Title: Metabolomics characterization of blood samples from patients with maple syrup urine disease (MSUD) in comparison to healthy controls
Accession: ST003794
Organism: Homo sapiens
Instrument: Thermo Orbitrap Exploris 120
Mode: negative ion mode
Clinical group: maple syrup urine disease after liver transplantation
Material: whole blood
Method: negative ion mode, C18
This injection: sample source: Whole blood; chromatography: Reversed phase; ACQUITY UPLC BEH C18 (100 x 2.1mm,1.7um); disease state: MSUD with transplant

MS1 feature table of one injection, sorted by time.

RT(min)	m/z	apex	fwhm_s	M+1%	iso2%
2.79	848.628	1.7e5	17	-	-
2.79	467.334	1.4e5	4	-	-
2.79	851.541	1.2e5	8	50	-
2.79	826.524	1.1e5	18	-	-
2.79	752.487	9.4e4	9	-	-
2.79	782.498	8.5e4	14	-	-
2.79	173.046	6.8e4	6	-	-
2.80	850.572	7.2e5	8	-	-
2.80	105.017	6.3e5	1	-	-
2.80	70.816	6.0e5	4	-	-
2.80	388.292	5.6e5	4	19	38
2.80	576.472	2.5e5	11	-	-
2.80	568.495	2.5e5	7	-	-
2.80	344.285	2.3e5	4	29	83
2.80	381.241	2.3e5	4	-	-
2.80	539.505	1.8e5	5	-	-
2.80	71.067	1.1e5	4	-	-
2.80	168.989	8.5e4	12	-	-
2.80	156.945	6.8e4	14	-	-
2.80	303.233	6.5e4	30	-	-
2.80	482.255	6.4e4	8	-	-
2.80	329.270	7.3e5	4	26	-
2.80	874.581	5.0e5	12	-	-
2.80	297.280	4.0e5	19	-	-
2.80	493.354	4.0e5	4	-	-
2.80	343.285	2.1e5	5	-	-
2.80	351.252	2.0e5	4	-	-
2.80	572.372	1.9e5	4	33	-
2.80	803.564	1.8e5	8	-	-
2.80	832.606	1.8e5	8	-	-
2.80	555.442	1.8e5	10	46	-
2.80	403.305	1.7e5	5	-	-
2.80	795.501	1.4e5	12	-	-
2.80	893.539	1.3e5	2	-	-
2.80	930.570	1.3e5	9	-	-
2.80	479.338	1.1e5	4	-	-
2.80	652.420	1.1e5	4	-	-
2.80	589.518	8.1e4	2	-	-
2.80	273.979	7.9e4	3	-	-
2.80	383.190	7.8e4	3	-	-
